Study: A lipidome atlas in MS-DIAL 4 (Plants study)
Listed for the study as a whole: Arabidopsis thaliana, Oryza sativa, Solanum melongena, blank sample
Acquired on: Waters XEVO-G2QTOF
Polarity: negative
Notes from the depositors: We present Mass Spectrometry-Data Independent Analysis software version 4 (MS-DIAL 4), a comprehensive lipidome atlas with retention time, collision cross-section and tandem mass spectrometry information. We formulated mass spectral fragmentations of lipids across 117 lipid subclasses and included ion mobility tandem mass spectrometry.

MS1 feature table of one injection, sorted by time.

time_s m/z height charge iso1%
824 261.8943 3.3e2 - -
824 123.0577 3.1e2 - -
824 141.8704 2.3e2 - -
825 229.8704 2.8e2 - -
825 146.9648 2.4e2 - -
825 125.8760 2.3e2 - -
825 148.0533 2.2e2 - -
825 187.8626 6.8e2 - -
825 132.8652 2.3e2 - -
825 215.8659 3.0e2 - -
825 228.9593 2.8e2 - -
826 174.9560 3.3e2 - -
826 127.8678 2.4e2 - -
826 341.0509 6.7e2 - -
826 255.8247 3.3e2 - -
826 106.0431 3.0e2 - -
826 107.0254 4.5e2 - -
826 257.8204 2.9e2 - -
827 110.0352 3.6e2 - -
827 102.9480 3.1e2 - -
827 231.9345 2.8e2 - -
827 220.8495 2.6e2 - -
827 195.8113 2.4e2 - -
827 100.9314 5.9e2 - -
827 229.8759 3.7e2 - -
827 136.0527 3.5e2 - -
827 146.9407 3.0e2 - -
827 249.9864 2.5e2 - -
828 144.8823 3.8e2 - -
828 134.8631 3.4e2 - -
828 134.0345 2.9e2 - -
828 182.9201 2.6e2 - -
829 239.9041 2.6e2 - -
829 205.8423 3.4e2 - -
829 132.8691 2.6e2 - -
829 180.9722 2.3e2 - -
829 180.9245 3.0e2 - -
830 320.7156 4.1e2 - -
830 100.9360 4.0e2 - -
830 249.9814 3.8e2 - -
830 221.8431 5.9e2 - -
830 124.0540 3.9e2 - -
830 146.9614 2.7e2 - -
830 256.9557 6.6e2 - -
830 206.9710 6.1e2 - -
831 146.9652 3.3e2 - -
831 207.8369 2.7e2 - -
831 299.0018 4.3e2 - -
831 229.8704 3.0e2 - -
831 158.9769 3.9e2 - -
831 313.9678 3.2e2 - -
832 197.8120 2.6e2 - -
832 299.0066 3.9e2 - -
832 137.0101 3.1e2 - -
832 112.9862 2.5e2 - -
833 100.9324 5.4e2 - -
833 144.9241 2.2e2 - -
833 124.0506 3.7e2 - -
833 110.0381 3.1e2 - -
833 127.8705 2.8e2 - -
834 162.8380 4.7e2 - -
834 125.8741 2.6e2 - -
834 322.7178 3.6e2 - -
834 249.9838 2.9e2 - -
834 146.9391 4.1e2 - -
834 322.7133 3.9e2 - -
834 134.0370 3.7e2 - -
834 141.8681 2.4e2 - -
834 180.9232 2.6e2 - -
835 206.9748 6.3e2 - -
835 261.8953 2.6e2 - -
835 306.9406 2.8e2 - -
835 229.8791 2.4e2 - -
836 189.8600 5.0e2 - -
836 123.0549 3.2e2 - -
836 207.8383 3.0e2 - -
836 178.9778 6.9e2 - -
836 162.8419 6.8e2 - -
836 298.9998 2.7e2 - -
836 261.8907 2.6e2 - -
836 305.9333 2.5e2 - -
837 255.8273 3.2e2 - -
837 187.8622 6.5e2 - -
837 144.8821 2.7e2 - -
837 313.9733 2.4e2 - -
837 341.0490 5.6e2 - -
837 261.8968 2.8e2 - -
838 106.0410 3.2e2 - -
838 210.9496 5.4e2 - -
838 255.8218 4.3e2 - -
839 162.8360 6.2e2 - -
839 142.8827 2.7e2 - -
839 207.8336 4.2e2 - -
839 299.0056 3.4e2 - -
839 205.8405 3.0e2 - -
839 187.8602 6.5e2 - -
839 125.8709 2.3e2 - -
839 148.0528 2.3e2 - -
839 190.9261 2.2e2 - -
840 134.8642 3.6e2 - -
840 239.9019 3.4e2 - -
840 303.9417 3.2e2 - -
840 215.8714 3.1e2 - -
840 107.0240 2.6e2 - -
840 322.7180 4.7e2 - -
840 180.9193 2.6e2 - -
840 229.8729 2.3e2 - -
840 168.8861 2.3e2 - -
841 206.9733 5.1e2 - -
841 125.0366 2.6e2 - -
841 261.8918 3.0e2 - -
841 182.8370 2.5e2 - -
842 256.9569 6.4e2 - -
842 320.7176 4.5e2 - -
842 257.8206 3.9e2 - -
842 195.8124 2.2e2 - -
842 187.8643 6.1e2 - -
842 160.8421 3.6e2 - -
842 134.8681 2.4e2 - -
842 324.7130 3.7e2 - -
842 110.0428 2.7e2 - -
842 163.8525 2.4e2 - -
843 125.8754 4.7e2 - -
843 180.9245 4.3e2 - -
843 123.0574 2.5e2 - -
843 174.9584 3.3e2 - -
843 137.0146 3.1e2 - -
843 231.9303 2.3e2 - -
844 106.0415 4.1e2 - -
844 205.8439 4.0e2 - -
844 144.8820 2.5e2 - -
845 215.8705 3.6e2 - -
845 134.0344 3.4e2 - -
845 189.8580 5.5e2 - -
845 146.9386 5.5e2 - -
845 124.0525 3.2e2 - -
845 142.8813 2.7e2 - -
845 187.8618 6.0e2 - -
845 214.8791 2.4e2 - -
846 206.9706 6.3e2 - -
846 189.8605 4.8e2 - -
846 257.8248 5.1e2 - -
846 190.9318 3.5e2 - -
846 160.8453 4.8e2 - -
846 243.9043 2.7e2 - -
846 174.9542 2.2e2 - -
847 162.8405 4.2e2 - -
847 146.9665 2.6e2 - -
847 299.0055 3.7e2 - -
847 215.8663 3.5e2 - -
847 107.0250 2.7e2 - -
847 197.8093 2.7e2 - -
847 324.7087 2.8e2 - -
847 341.0527 4.1e2 - -
847 214.8826 3.7e2 - -
847 158.9771 3.4e2 - -
848 256.9593 5.3e2 - -
848 106.0406 3.7e2 - -
848 102.9505 2.7e2 - -
848 146.9377 2.5e2 - -
848 144.8828 3.6e2 - -
848 142.8807 2.3e2 - -
849 249.9800 3.9e2 - -
849 136.0532 3.6e2 - -
849 134.0360 3.1e2 - -
849 255.8262 4.4e2 - -
849 298.9992 3.2e2 - -
849 303.9400 2.6e2 - -
850 217.8673 3.0e2 - -
850 231.9292 2.4e2 - -
850 160.8413 4.4e2 - -
850 146.9633 2.7e2 - -
851 182.9218 3.3e2 - -
851 124.0510 3.2e2 - -
851 229.8749 3.4e2 - -
851 257.8227 4.5e2 - -
852 122.0353 2.6e2 - -
852 226.9007 2.4e2 - -
852 263.8894 3.1e2 - -
852 180.9043 2.9e2 - -
852 259.8199 2.4e2 - -
852 210.9522 6.0e2 - -
852 146.9416 4.8e2 - -
852 249.9780 3.7e2 - -
852 137.0091 3.4e2 - -
852 320.7197 3.7e2 - -
852 125.8719 3.7e2 - -
852 102.9491 2.2e2 - -
853 189.8590 4.5e2 - -
853 123.0592 3.6e2 - -
853 197.8075 3.5e2 - -
853 205.8399 3.6e2 - -
853 145.9307 2.8e2 - -
853 255.8202 4.3e2 - -
853 174.9599 2.7e2 - -
854 146.9674 3.2e2 - -
854 215.8665 3.7e2 - -
854 221.8460 4.7e2 - -
854 210.9474 4.5e2 - -
854 123.0565 4.2e2 - -
854 229.8792 3.7e2 - -
854 341.0491 4.9e2 - -
854 174.9539 3.4e2 - -
854 190.9299 2.2e2 - -
855 160.8438 4.5e2 - -
855 144.8806 2.8e2 - -
855 144.9251 4.4e2 - -
855 146.9385 3.9e2 - -
855 339.9168 2.3e2 - -
856 162.8376 3.2e2 - -
856 137.0121 2.6e2 - -
856 187.8611 4.8e2 - -
856 303.9389 2.5e2 - -
857 320.7156 3.7e2 - -
857 146.9658 3.0e2 - -
857 144.8836 2.2e2 - -
857 205.8427 3.2e2 - -
858 257.8250 3.0e2 - -
858 305.9354 3.3e2 - -
858 299.0054 2.4e2 - -
858 313.9684 4.7e2 - -
858 303.9378 3.6e2 - -
859 210.9520 5.9e2 - -
859 187.9401 4.3e2 - -
859 189.8584 3.1e2 - -
859 229.8737 2.9e2 - -
859 187.8652 4.4e2 - -
859 146.9397 4.2e2 - -
859 197.8083 2.4e2 - -
859 148.0544 2.4e2 - -
860 214.8791 4.4e2 - -
860 145.9343 2.6e2 - -
860 148.0506 2.2e2 - -
860 137.0098 2.8e2 - -
860 174.9575 2.6e2 - -
860 206.9761 6.5e2 - -
860 102.9337 3.2e2 - -
860 135.9038 2.3e2 - -
860 303.9376 3.2e2 - -
861 146.9421 4.4e2 - -
861 127.8711 2.7e2 - -
861 158.9758 4.3e2 - -
861 320.7197 4.2e2 - -
861 263.8918 2.2e2 - -
861 257.8217 5.7e2 - -
863 180.9231 2.8e2 - -
863 163.8481 2.5e2 - -
863 255.8241 5.8e2 - -
863 297.8659 3.0e2 - -
863 169.8757 2.4e2 - -
863 341.0481 3.9e2 - -
863 206.9707 6.9e2 - -
863 102.9485 4.1e2 - -
863 207.8383 3.7e2 - -
863 158.9782 3.2e2 - -
863 182.8372 3.2e2 - -
864 189.8593 4.8e2 - -
864 146.9391 3.9e2 - -
864 100.9313 5.5e2 - -
864 187.8624 4.2e2 - -
864 320.7173 4.4e2 - -
864 303.9460 3.5e2 - -
865 144.9265 3.4e2 - -
865 124.0518 3.1e2 - -
865 144.8814 2.9e2 - -
865 341.0525 5.6e2 - -
865 123.0579 5.5e2 - -
865 174.9590 2.8e2 - -
865 134.0345 3.3e2 - -
865 187.9447 2.5e2 - -
866 178.9788 6.0e2 - -
866 160.8395 3.8e2 - -
866 239.9492 2.2e2 - -
866 299.0009 3.1e2 - -
867 215.8664 2.8e2 - -
867 129.9356 2.2e2 - -
867 255.8251 4.5e2 - -
869 137.0099 3.9e2 - -
869 110.0378 5.0e2 - -
